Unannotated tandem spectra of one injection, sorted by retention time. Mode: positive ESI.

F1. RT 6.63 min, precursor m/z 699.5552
mz <- c(189.1026, 198.1087, 358.2531, 358.7561, 361.2626, 362.2662, 363.2680, 527.4011, 527.9025)
intensity <- c(29, 21, 120, 54, 999, 223, 32, 51, 35)

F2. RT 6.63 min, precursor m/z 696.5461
mz <- c(189.1020, 198.1082, 358.2541, 358.7558, 361.2626, 362.2664, 527.4024, 527.9038)
intensity <- c(33, 29, 138, 62, 999, 165, 69, 45)

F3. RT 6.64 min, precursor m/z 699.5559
mz <- c(189.1025, 358.2541, 358.7561, 361.2631, 362.2659, 363.2703, 527.4008, 527.9027)
intensity <- c(27, 110, 46, 999, 238, 29, 47, 41)

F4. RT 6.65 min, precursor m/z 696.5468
mz <- c(189.1022, 198.1083, 358.2530, 358.7558, 361.2628, 362.2663, 527.4006, 527.9025)
intensity <- c(28, 21, 129, 64, 999, 152, 61, 52)

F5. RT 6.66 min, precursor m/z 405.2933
mz <- c(123.0547, 151.0528, 152.0558, 191.0873, 192.0908, 205.1037, 387.2817, 388.2868, 403.2734, 405.2901)
intensity <- c(38, 999, 115, 165, 26, 42, 270, 78, 65, 21)

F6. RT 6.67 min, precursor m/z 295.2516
mz <- c(87.0140, 95.0188, 95.0556, 97.0727, 109.0724, 113.0329, 114.0353, 277.2400, 295.2518)
intensity <- c(80, 80, 30, 26, 33, 886, 49, 38, 999)

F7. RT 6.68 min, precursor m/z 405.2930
mz <- c(151.0527, 152.0564, 191.0878, 205.1044, 387.2819, 388.2855, 403.2738, 405.2956)
intensity <- c(999, 88, 163, 50, 234, 71, 37, 24)

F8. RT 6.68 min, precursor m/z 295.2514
mz <- c(79.0217, 81.0383, 83.0547, 87.0128, 93.0403, 95.0197, 96.0239, 113.0331, 114.0359, 121.0720, 127.0479, 278.2387, 295.2503)
intensity <- c(16, 17, 20, 69, 18, 95, 16, 768, 56, 18, 19, 20, 999)

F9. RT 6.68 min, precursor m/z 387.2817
mz <- c(111.0179, 117.0480, 123.0931, 135.0558, 137.0318, 145.0776, 147.0939, 151.0519, 158.0526, 177.0715, 189.1087, 191.0887, 192.0939, 205.1015, 206.1133, 298.1786, 311.1512, 359.2706)
intensity <- c(83, 65, 73, 167, 80, 108, 90, 668, 111, 256, 78, 999, 65, 172, 114, 67, 68, 64)

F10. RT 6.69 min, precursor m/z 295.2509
mz <- c(81.0391, 87.0131, 93.0403, 95.0199, 95.0559, 107.0591, 109.0753, 113.0325, 114.0346, 121.0786, 259.2285, 277.2388, 295.2517)
intensity <- c(13, 50, 13, 86, 22, 13, 23, 535, 23, 14, 15, 23, 999)

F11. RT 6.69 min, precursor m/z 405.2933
mz <- c(123.0558, 151.0526, 152.0565, 175.0889, 177.0710, 191.0875, 205.1041, 387.2808, 388.2844, 403.2778, 405.2953)
intensity <- c(38, 999, 84, 20, 28, 166, 33, 238, 42, 33, 21)

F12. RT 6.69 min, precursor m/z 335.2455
mz <- c(85.0727, 93.0398, 107.0576, 109.0760, 121.0756, 130.9762, 135.0919, 137.1064, 147.0974, 148.9975, 219.1628, 225.1389, 227.0795, 265.1669, 268.2876, 292.8580, 310.2154, 335.2452)
intensity <- c(52, 100, 123, 56, 95, 67, 99, 61, 74, 58, 72, 52, 96, 55, 65, 71, 53, 999)

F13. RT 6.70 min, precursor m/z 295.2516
mz <- c(79.0217, 81.0392, 83.0548, 87.0126, 91.0242, 95.0208, 95.0573, 97.0705, 107.0574, 109.0743, 113.0330, 114.0358, 123.0921, 149.1127, 175.1255, 277.2434, 283.1604, 295.2511)
intensity <- c(33, 47, 40, 77, 42, 86, 60, 15, 13, 27, 524, 62, 18, 20, 21, 21, 14, 999)

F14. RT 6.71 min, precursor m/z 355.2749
mz <- c(81.0387, 95.0563, 97.0721, 109.0728, 121.0752, 123.0901, 135.0930, 137.1085, 149.1101, 163.1271, 165.1446, 175.1281, 245.2124, 263.2228, 264.2263, 337.2649, 338.2688, 355.2756)
intensity <- c(162, 195, 71, 139, 78, 165, 81, 63, 97, 135, 76, 60, 605, 999, 171, 391, 75, 121)

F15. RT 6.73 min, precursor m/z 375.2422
mz <- c(95.0561, 107.0560, 124.9954, 130.9762, 197.1022, 206.1035, 246.2179, 263.2307, 264.2272, 315.2296, 319.1820, 320.1896, 337.1949, 338.1988, 359.2579, 373.2412, 373.2890, 375.2423)
intensity <- c(10, 7, 10, 13, 10, 8, 8, 7, 9, 8, 34, 11, 28, 16, 6, 13, 8, 999)

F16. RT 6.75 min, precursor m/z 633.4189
mz <- c(169.0112, 183.0944, 189.0223, 237.0874, 248.1536, 317.1626, 352.2222, 356.1609, 360.2196, 505.2987, 533.5370, 575.4172, 576.4044, 616.4933, 630.3078, 630.4159, 631.4654, 633.4188)
intensity <- c(29, 21, 20, 27, 20, 58, 22, 21, 20, 20, 29, 111, 31, 21, 22, 43, 51, 999)

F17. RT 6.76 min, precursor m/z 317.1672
mz <- c(83.0548, 91.0269, 120.0622, 123.0901, 128.0486, 145.0136, 148.9937, 149.1110, 150.0384, 157.0480, 192.1257, 228.1232, 252.0895, 294.0956, 297.1798, 301.2462, 313.1747, 317.1686)
intensity <- c(65, 78, 71, 98, 70, 86, 71, 60, 73, 80, 63, 71, 61, 70, 81, 81, 73, 999)

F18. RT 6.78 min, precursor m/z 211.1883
mz <- c(81.0394, 81.0853, 82.0429, 83.0549, 85.0699, 95.0571, 97.0716, 109.0747, 114.1081, 141.1068, 151.1246, 153.0613, 174.1092, 193.1396, 193.1776, 211.1906)
intensity <- c(456, 44, 82, 193, 589, 999, 268, 619, 91, 186, 72, 93, 112, 82, 88, 184)

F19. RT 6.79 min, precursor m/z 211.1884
mz <- c(79.0237, 81.0387, 83.0537, 85.0347, 85.0690, 86.0706, 95.0562, 97.0733, 99.0508, 99.0908, 109.0727, 111.0889, 127.0880, 127.1191, 143.0622, 151.0435, 161.0304, 193.1736)
intensity <- c(72, 360, 114, 168, 999, 89, 839, 153, 97, 86, 433, 89, 62, 92, 56, 55, 55, 76)

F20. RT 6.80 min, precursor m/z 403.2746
mz <- c(82.9781, 121.9851, 133.0788, 239.2207, 255.1124, 257.1845, 266.1828, 267.1396, 284.2040, 285.1608, 297.1987, 342.2875, 343.2496, 367.3289, 373.2527, 401.2574, 401.3520, 403.2755)
intensity <- c(13, 13, 8, 14, 9, 11, 10, 14, 8, 16, 12, 10, 20, 9, 13, 275, 15, 999)

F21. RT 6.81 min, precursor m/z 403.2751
mz <- c(95.0559, 98.9457, 109.0782, 113.0683, 135.0921, 150.9065, 180.0862, 186.0917, 191.1711, 239.1536, 285.1568, 297.2002, 310.2323, 315.2094, 343.2582, 349.2134, 401.2578, 403.2755)
intensity <- c(6, 7, 7, 8, 8, 8, 6, 5, 9, 6, 8, 13, 6, 21, 12, 6, 263, 999)

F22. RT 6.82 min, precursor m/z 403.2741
mz <- c(82.9790, 124.9956, 179.0837, 197.0654, 279.1796, 343.2594, 401.1855, 401.2601, 401.3219, 403.2736)
intensity <- c(17, 26, 17, 19, 17, 22, 18, 703, 19, 999)

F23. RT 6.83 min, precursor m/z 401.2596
mz <- c(109.0725, 116.0480, 124.9975, 133.0434, 151.0902, 196.0917, 251.0744, 279.1779, 298.9676, 323.2738, 340.2780, 343.2567, 383.2588, 385.2031, 396.2360, 399.2354, 399.3052, 401.2589)
intensity <- c(13, 12, 21, 12, 14, 12, 11, 10, 10, 13, 11, 15, 11, 13, 10, 10, 62, 999)

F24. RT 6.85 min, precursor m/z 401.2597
mz <- c(179.1316, 181.0141, 232.2017, 254.0811, 273.1363, 276.2006, 312.1630, 339.2729, 354.7476, 364.2698, 383.2629, 383.3301, 387.2375, 388.1351, 388.2099, 399.2591, 399.3090, 401.2596)
intensity <- c(16, 15, 14, 17, 14, 14, 14, 15, 15, 14, 15, 15, 16, 14, 15, 44, 65, 999)

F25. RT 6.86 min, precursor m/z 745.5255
mz <- c(124.9931, 375.2417, 376.2444, 377.2461, 393.2543, 394.2556, 403.2766, 743.4445)
intensity <- c(38, 933, 222, 55, 999, 277, 34, 47)

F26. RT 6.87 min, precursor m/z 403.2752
mz <- c(385.2643, 401.2584, 403.2755)
intensity <- c(13, 138, 999)

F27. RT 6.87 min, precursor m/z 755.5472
mz <- c(124.9960, 255.1958, 313.2623, 375.2431, 376.2448, 377.2589, 401.2591, 402.2722, 403.2749, 404.2811, 405.2789, 526.3118, 694.5768, 695.5876, 696.5948, 736.5868)
intensity <- c(53, 25, 47, 999, 213, 20, 50, 38, 584, 124, 28, 20, 30, 31, 28, 29)

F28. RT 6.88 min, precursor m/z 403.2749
mz <- c(166.0667, 180.0827, 385.2598, 401.1566, 401.2599, 401.3412, 403.2758)
intensity <- c(7, 6, 6, 6, 210, 5, 999)

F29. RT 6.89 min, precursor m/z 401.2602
mz <- c(121.0748, 145.0753, 146.0852, 180.1181, 184.0623, 190.8550, 200.9345, 273.1544, 282.1368, 321.2061, 335.0768, 341.2329, 351.7006, 377.2181, 399.2138, 399.2433, 399.3185, 401.2603)
intensity <- c(9, 11, 6, 8, 7, 7, 7, 8, 8, 7, 7, 10, 7, 8, 8, 6, 11, 999)

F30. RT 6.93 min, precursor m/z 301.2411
mz <- c(79.0226, 81.0023, 81.0387, 83.0551, 93.0405, 95.0199, 95.0560, 105.0412, 107.0218, 107.0582, 109.0739, 121.0393, 121.0753, 131.0616, 165.1086, 205.1417, 283.2314, 301.2419)
intensity <- c(153, 725, 207, 73, 162, 999, 254, 90, 297, 85, 87, 102, 143, 71, 78, 155, 97, 480)

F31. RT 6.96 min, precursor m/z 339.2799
mz <- c(81.0387, 83.0552, 93.0416, 95.0564, 97.0371, 97.0704, 109.0748, 111.0900, 121.0742, 122.0756, 123.0911, 135.0934, 137.1107, 149.1125, 163.1245, 193.1767, 261.2479, 279.2524)
intensity <- c(717, 380, 209, 999, 99, 301, 430, 138, 556, 95, 284, 248, 133, 214, 134, 106, 513, 317)

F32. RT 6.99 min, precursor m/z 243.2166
mz <- c(81.0392, 85.0713, 91.0247, 95.0564, 97.0739, 103.0427, 125.1075, 139.0862, 145.0118, 153.1062, 169.0706, 173.1355, 187.1484, 210.1169, 219.1318, 223.1917, 224.0553, 243.2160)
intensity <- c(85, 186, 72, 70, 54, 107, 72, 89, 75, 67, 56, 58, 82, 60, 77, 58, 61, 999)

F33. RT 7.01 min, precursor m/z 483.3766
mz <- c(81.0387, 97.0718, 111.0906, 123.0512, 130.0402, 137.1093, 179.0481, 207.1912, 208.0778, 225.2012, 243.2171, 245.0915, 249.0986, 315.1786, 480.3672, 481.2260, 481.3614, 483.3752)
intensity <- c(67, 45, 63, 31, 36, 56, 34, 33, 73, 33, 62, 26, 25, 28, 37, 30, 437, 999)

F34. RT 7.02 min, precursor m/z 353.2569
mz <- c(81.0402, 86.0678, 90.0241, 91.0286, 95.0636, 98.9452, 109.0759, 181.1068, 189.1473, 197.1189, 209.0589, 222.1500, 235.0565, 277.2370, 331.2950, 351.1672, 351.2943, 353.2569)
intensity <- c(91, 67, 117, 34, 34, 28, 39, 28, 50, 28, 40, 31, 31, 41, 60, 32, 30, 999)

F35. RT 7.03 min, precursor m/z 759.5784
mz <- c(377.2580, 378.2613, 379.2657, 401.2599, 402.2638, 405.2899, 406.2947, 407.2974)
intensity <- c(807, 253, 51, 95, 62, 999, 218, 29)

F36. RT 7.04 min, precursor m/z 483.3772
mz <- c(81.0396, 83.0537, 95.0553, 97.0722, 111.0885, 125.1084, 137.1073, 204.0129, 207.1931, 223.1967, 225.2031, 243.2169, 261.2272, 447.3257, 481.2240, 481.2876, 481.3604, 483.3771)
intensity <- c(17, 10, 19, 10, 12, 10, 8, 10, 18, 8, 21, 62, 8, 8, 14, 15, 187, 999)

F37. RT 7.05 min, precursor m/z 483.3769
mz <- c(95.0549, 98.9538, 109.0746, 125.1073, 137.1083, 151.1299, 152.0586, 207.1980, 225.2177, 241.1024, 243.2165, 261.2241, 367.1391, 381.3133, 480.2960, 481.2457, 481.3596, 483.3763)
intensity <- c(18, 20, 17, 24, 23, 18, 13, 17, 17, 17, 68, 14, 13, 16, 19, 30, 262, 999)

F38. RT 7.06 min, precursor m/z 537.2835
mz <- c(392.1898, 393.1989, 407.2159, 408.2198, 421.2323, 422.2377, 435.2482, 436.2567, 437.2639, 438.2670, 449.2296, 493.2204, 508.2411, 509.2868, 510.2901, 521.2521, 522.2583, 537.2839)
intensity <- c(14, 14, 56, 16, 65, 57, 20, 19, 54, 16, 26, 17, 19, 126, 63, 17, 28, 999)

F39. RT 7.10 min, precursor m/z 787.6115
mz <- c(401.2585, 402.2648, 403.2753, 404.2772, 405.2911, 406.2942, 407.2987)
intensity <- c(50, 24, 166, 50, 999, 272, 23)

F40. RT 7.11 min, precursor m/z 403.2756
mz <- c(79.0213, 85.0703, 95.0552, 121.0712, 123.0905, 163.1299, 177.1445, 180.0775, 193.0831, 219.1977, 319.1859, 337.1945, 383.3317, 401.1688, 401.2605, 401.3337, 403.2752)
intensity <- c(7, 7, 6, 6, 5, 10, 5, 8, 9, 5, 10, 16, 6, 7, 104, 17, 999)

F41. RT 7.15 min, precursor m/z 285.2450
mz <- c(85.0735, 91.0247, 107.0624, 115.0264, 123.0919, 133.0743, 137.1090, 159.0931, 163.1230, 171.0983, 175.1275, 177.1382, 178.1514, 201.1441, 229.1780, 243.1140, 269.2153, 285.2451)
intensity <- c(76, 109, 76, 94, 96, 72, 102, 99, 76, 69, 115, 76, 76, 87, 88, 73, 90, 999)

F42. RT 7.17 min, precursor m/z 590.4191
mz <- c(189.1051, 210.1098, 219.1136, 321.2669, 359.2153, 360.2211, 377.2276, 400.2655, 400.7670, 401.2269, 401.2693, 587.4255, 590.4165)
intensity <- c(39, 174, 81, 30, 169, 67, 44, 999, 547, 21, 195, 31, 25)

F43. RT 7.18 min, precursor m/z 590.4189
mz <- c(189.1017, 198.1104, 210.1095, 219.1154, 321.2669, 359.2158, 360.2189, 377.2280, 400.2663, 400.7686, 401.2343, 401.2698, 401.7704, 402.2653, 402.7600, 419.2371, 590.4225)
intensity <- c(24, 27, 214, 118, 53, 159, 42, 94, 999, 517, 63, 223, 59, 30, 21, 26, 30)

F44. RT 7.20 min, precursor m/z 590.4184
mz <- c(189.1031, 210.1092, 219.1155, 321.2640, 359.2159, 377.2314, 378.2300, 400.2656, 400.7688, 401.2316, 401.2689, 401.7686, 402.2632, 419.2393, 590.4192)
intensity <- c(29, 120, 91, 41, 119, 76, 20, 999, 515, 65, 195, 41, 27, 22, 21)

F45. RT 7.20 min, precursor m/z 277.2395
mz <- c(81.0381, 83.0194, 91.0012, 91.0294, 95.0198, 95.0565, 96.0236, 97.0695, 103.0099, 105.0413, 109.0378, 109.0783, 111.0902, 119.0593, 133.0742, 219.2058, 246.7358, 277.2397)
intensity <- c(25, 17, 9, 10, 350, 30, 23, 9, 10, 22, 32, 25, 14, 34, 8, 9, 9, 999)

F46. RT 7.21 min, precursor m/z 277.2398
mz <- c(79.0236, 81.0022, 81.0382, 83.0536, 93.0402, 95.0200, 95.0554, 96.0258, 97.0716, 111.0885, 119.0586, 121.0729, 123.0575, 173.1151, 205.0675, 235.0827, 259.2339, 277.2393)
intensity <- c(13, 13, 27, 41, 9, 343, 19, 19, 19, 10, 31, 13, 10, 8, 9, 10, 14, 999)

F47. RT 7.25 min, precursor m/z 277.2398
mz <- c(79.0213, 81.0012, 81.0357, 83.0562, 95.0204, 95.0564, 96.0227, 97.0728, 105.0427, 109.0741, 111.0893, 117.0428, 119.0588, 123.0134, 123.0944, 135.0924, 253.0966, 277.2404)
intensity <- c(26, 40, 15, 45, 508, 35, 17, 87, 16, 43, 27, 16, 25, 18, 15, 15, 18, 999)

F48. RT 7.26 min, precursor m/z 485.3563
mz <- c(81.0391, 131.0064, 182.0426, 223.0758, 238.1444, 265.0657, 269.1462, 277.1660, 299.2354, 313.2639, 347.1513, 370.2149, 451.4223, 469.3204, 482.3602, 483.2488, 483.3767, 485.3556)
intensity <- c(16, 8, 11, 12, 8, 8, 8, 13, 9, 8, 9, 8, 14, 10, 21, 9, 114, 999)

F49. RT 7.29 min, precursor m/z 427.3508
mz <- c(83.0549, 97.0716, 149.0720, 159.0905, 163.0907, 165.0698, 166.0734, 175.0546, 177.0707, 191.0897, 203.0891, 205.1050, 219.1200, 275.1867, 289.2079, 301.2034, 409.3412, 427.3515)
intensity <- c(102, 39, 65, 32, 34, 999, 138, 33, 57, 65, 93, 202, 55, 39, 33, 38, 42, 611)

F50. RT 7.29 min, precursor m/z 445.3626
mz <- c(83.0537, 111.0901, 123.0931, 139.0525, 149.0764, 163.0899, 165.0697, 166.0742, 177.0710, 191.0886, 203.0873, 205.1022, 231.1205, 343.2519, 371.2904, 399.3165, 427.3506, 428.3497)
intensity <- c(99, 74, 83, 57, 62, 66, 980, 197, 61, 125, 69, 203, 201, 55, 78, 57, 999, 333)

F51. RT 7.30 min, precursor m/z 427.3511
mz <- c(83.0554, 137.0698, 147.0934, 149.0745, 163.0903, 165.0697, 166.0742, 177.0726, 191.0880, 203.0891, 203.1271, 203.1595, 205.1034, 345.2656, 399.3186, 409.3390, 410.3445, 427.3495)
intensity <- c(56, 63, 60, 82, 97, 999, 148, 107, 106, 61, 52, 56, 102, 71, 52, 90, 44, 757)

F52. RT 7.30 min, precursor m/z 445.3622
mz <- c(81.0383, 95.0553, 149.0718, 154.9873, 159.0909, 165.0701, 166.0707, 177.0722, 189.0722, 191.0849, 203.0892, 204.0899, 205.1071, 275.1864, 346.2732, 427.3516, 428.3547, 445.3639)
intensity <- c(109, 82, 130, 77, 79, 999, 109, 127, 88, 81, 107, 68, 176, 104, 72, 759, 242, 67)

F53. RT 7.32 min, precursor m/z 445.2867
mz <- c(81.0386, 99.0515, 109.0733, 121.0734, 165.0695, 180.0815, 191.1253, 264.1030, 368.1709, 385.2599, 424.1920, 427.3445, 428.3583, 429.7941, 443.2202, 443.2507, 443.3795, 445.2872)
intensity <- c(98, 48, 59, 47, 97, 57, 48, 52, 50, 83, 48, 56, 102, 46, 50, 59, 57, 999)

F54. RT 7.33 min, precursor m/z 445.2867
mz <- c(95.0557, 109.0741, 119.0604, 124.9930, 127.0858, 133.0761, 137.0776, 141.0680, 165.0672, 183.0224, 201.0357, 215.1579, 385.2667, 427.3535, 428.3515, 443.2340, 443.2661, 445.2891)
intensity <- c(144, 117, 129, 209, 108, 156, 87, 112, 145, 108, 99, 126, 85, 89, 124, 101, 166, 999)

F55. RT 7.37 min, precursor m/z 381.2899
mz <- c(81.0022, 87.0148, 95.0192, 95.0563, 109.0737, 113.0326, 114.0331, 118.0588, 121.0750, 131.0618, 147.0920, 239.1857, 285.2438, 303.2571, 304.2603, 321.2678, 322.2709, 381.2912)
intensity <- c(132, 47, 330, 71, 56, 402, 37, 60, 58, 39, 42, 53, 59, 861, 101, 257, 60, 999)

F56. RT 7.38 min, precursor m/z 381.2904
mz <- c(81.0018, 81.0397, 93.0411, 95.0194, 95.0554, 113.0324, 118.0591, 123.0906, 207.1608, 225.1677, 239.1863, 285.2466, 303.2578, 304.2599, 321.2689, 322.2735, 379.2733, 381.2901)
intensity <- c(46, 31, 28, 99, 19, 201, 39, 25, 18, 30, 25, 37, 226, 82, 116, 45, 21, 999)

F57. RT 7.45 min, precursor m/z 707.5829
mz <- c(351.2777, 352.2820, 379.2741, 380.2772, 381.2819)
intensity <- c(708, 166, 999, 265, 37)

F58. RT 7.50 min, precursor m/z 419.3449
mz <- c(83.0543, 121.0385, 137.0356, 138.0420, 149.0370, 149.0735, 163.0530, 164.0592, 177.0705, 178.0738, 191.0876, 192.0919, 193.0906, 205.1049, 206.1044, 401.3327, 417.3281, 419.3451)
intensity <- c(27, 41, 999, 79, 28, 40, 207, 48, 973, 117, 551, 49, 33, 45, 27, 126, 27, 57)

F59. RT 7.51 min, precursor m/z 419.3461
mz <- c(137.0355, 138.0391, 163.0535, 177.0714, 178.0739, 191.0873, 192.0913, 205.1049, 401.3354, 402.3353, 417.2359, 417.3318, 419.3423)
intensity <- c(822, 63, 127, 999, 98, 371, 51, 31, 167, 47, 23, 62, 51)

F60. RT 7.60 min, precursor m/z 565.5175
mz <- c(85.0711, 95.0569, 97.0721, 121.0747, 135.0926, 149.1097, 153.1043, 163.1269, 167.1213, 213.1673, 247.2268, 265.2385, 266.2421, 283.2505, 284.2540, 529.4921, 547.5068, 563.4202)
intensity <- c(79, 77, 92, 92, 107, 78, 78, 72, 76, 68, 257, 999, 204, 675, 125, 150, 90, 104)

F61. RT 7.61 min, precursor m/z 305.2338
mz <- c(81.0020, 81.0189, 93.0395, 107.0547, 115.0254, 123.0153, 123.0550, 126.0673, 135.0912, 140.0516, 161.1104, 173.0577, 173.1102, 177.0374, 179.1231, 193.0275, 263.2176, 305.2334)
intensity <- c(300, 80, 174, 128, 117, 72, 222, 83, 89, 78, 154, 85, 100, 87, 78, 83, 76, 999)

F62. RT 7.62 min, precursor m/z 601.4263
mz <- c(133.0778, 137.0723, 165.0704, 181.1025, 189.1107, 203.1250, 221.1366, 222.1412, 299.1886, 321.1959, 339.2119, 440.2885, 491.3468, 520.3489, 583.4109, 584.4155, 599.4316, 601.4235)
intensity <- c(137, 104, 283, 132, 109, 147, 999, 273, 138, 188, 375, 122, 146, 275, 420, 155, 138, 704)

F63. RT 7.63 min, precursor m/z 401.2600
mz <- c(123.0901, 161.0681, 168.0836, 190.1221, 209.0663, 211.0700, 255.1997, 256.1958, 323.1320, 323.2692, 368.3357, 383.3182, 383.6651, 384.3249, 399.1992, 399.2451, 399.3329, 401.2609)
intensity <- c(28, 27, 29, 34, 30, 28, 30, 35, 46, 28, 31, 34, 33, 35, 37, 42, 63, 999)

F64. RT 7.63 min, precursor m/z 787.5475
mz <- c(142.9178, 395.2491, 396.2520, 401.2587, 403.2836, 405.2853, 406.3191, 409.3152, 410.3153, 415.2725, 433.3262, 466.2726, 524.4911, 771.5414, 785.4745, 785.5453, 785.5972, 787.5539)
intensity <- c(31, 237, 29, 71, 38, 29, 62, 29, 29, 73, 31, 38, 45, 47, 28, 53, 34, 999)

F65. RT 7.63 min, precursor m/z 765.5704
mz <- c(215.1637, 261.1711, 309.2462, 337.2415, 355.2543, 356.2550, 357.2692, 358.2744, 373.2654, 375.2855, 713.5547, 729.5483, 730.5504, 731.5638, 732.5647, 747.5591, 748.5674, 765.5658)
intensity <- c(74, 42, 113, 78, 194, 54, 999, 223, 123, 42, 64, 256, 145, 109, 53, 60, 49, 67)

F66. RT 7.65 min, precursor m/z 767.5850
mz <- c(163.1259, 187.1261, 215.1616, 247.1529, 309.2456, 339.2575, 355.2540, 357.2711, 358.2731, 359.2772, 375.2808, 713.5512, 714.5635, 729.5499, 730.5479, 731.5638, 732.5627, 749.5690)
intensity <- c(37, 32, 35, 36, 36, 66, 149, 999, 267, 60, 72, 96, 42, 104, 67, 117, 62, 36)

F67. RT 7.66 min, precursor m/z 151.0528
mz <- c(88.0456, 95.0546, 105.0430, 109.0358, 123.0540, 151.0520)
intensity <- c(16, 13, 18, 21, 111, 999)

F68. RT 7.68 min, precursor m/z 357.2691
mz <- c(109.0735, 117.0458, 121.0720, 133.0749, 135.0956, 145.0770, 147.0922, 161.1134, 163.0903, 175.1310, 211.1322, 247.1552, 249.1645, 275.1927, 332.2946, 333.3021, 339.2635, 357.2713)
intensity <- c(63, 70, 48, 99, 114, 51, 105, 53, 52, 50, 74, 128, 73, 52, 65, 91, 64, 999)

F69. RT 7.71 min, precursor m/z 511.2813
mz <- c(119.0614, 142.0036, 142.9149, 144.9191, 147.0943, 160.9265, 161.1105, 209.0637, 233.1365, 236.2160, 271.2514, 369.3470, 370.3477, 390.3362, 508.3099, 509.2402, 511.2819)
intensity <- c(33, 396, 999, 37, 40, 22, 28, 24, 21, 24, 23, 35, 39, 25, 26, 28, 180)

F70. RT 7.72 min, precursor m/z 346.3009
mz <- c(107.9401, 109.0717, 112.0491, 113.0382, 138.0787, 140.0832, 151.1222, 165.0258, 180.1311, 194.1420, 211.1001, 273.1010, 276.2164, 286.2314, 303.1706, 333.1762, 344.2919, 346.3006)
intensity <- c(41, 34, 47, 50, 35, 40, 40, 34, 54, 52, 40, 43, 38, 56, 41, 36, 46, 999)

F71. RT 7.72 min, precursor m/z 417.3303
mz <- c(138.0786, 147.0935, 151.0526, 161.1111, 176.1340, 185.1154, 191.0863, 206.0445, 213.1618, 255.1962, 267.1180, 272.1104, 273.2090, 274.2127, 359.2547, 369.3072, 415.3133, 417.3322)
intensity <- c(48, 128, 117, 304, 55, 51, 69, 49, 69, 373, 56, 55, 999, 173, 57, 51, 70, 845)

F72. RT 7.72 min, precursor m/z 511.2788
mz <- c(95.0565, 142.0032, 142.9154, 143.9146, 144.0041, 144.9127, 147.0925, 154.9858, 181.0681, 229.0243, 369.3451, 509.3305, 511.2794)
intensity <- c(42, 479, 999, 26, 21, 34, 24, 35, 28, 25, 134, 28, 105)

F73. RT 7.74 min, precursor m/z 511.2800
mz <- c(83.0544, 123.0882, 142.0026, 142.9144, 143.9193, 144.9147, 147.0928, 161.1097, 173.0009, 271.2488, 369.3426, 370.3540, 509.2483, 509.3146, 509.3988, 511.2791)
intensity <- c(35, 23, 404, 999, 21, 57, 24, 35, 25, 33, 158, 21, 20, 35, 22, 152)

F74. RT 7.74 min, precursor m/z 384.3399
mz <- c(79.0222, 83.0550, 95.0577, 97.0699, 118.0598, 119.0610, 123.0172, 135.0867, 161.1146, 163.1261, 220.2059, 289.2759, 307.2869, 338.3327, 339.3402, 367.3277, 382.3171, 384.3354)
intensity <- c(87, 70, 83, 136, 999, 51, 64, 61, 74, 55, 57, 144, 50, 134, 83, 80, 123, 156)

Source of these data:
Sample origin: Homo sapiens
MS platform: maXis
Run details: material: feces on swab; treatment: storage in 95% ethanol
Data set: 20200205 FecalKit LCMS Evaluation
MassIVE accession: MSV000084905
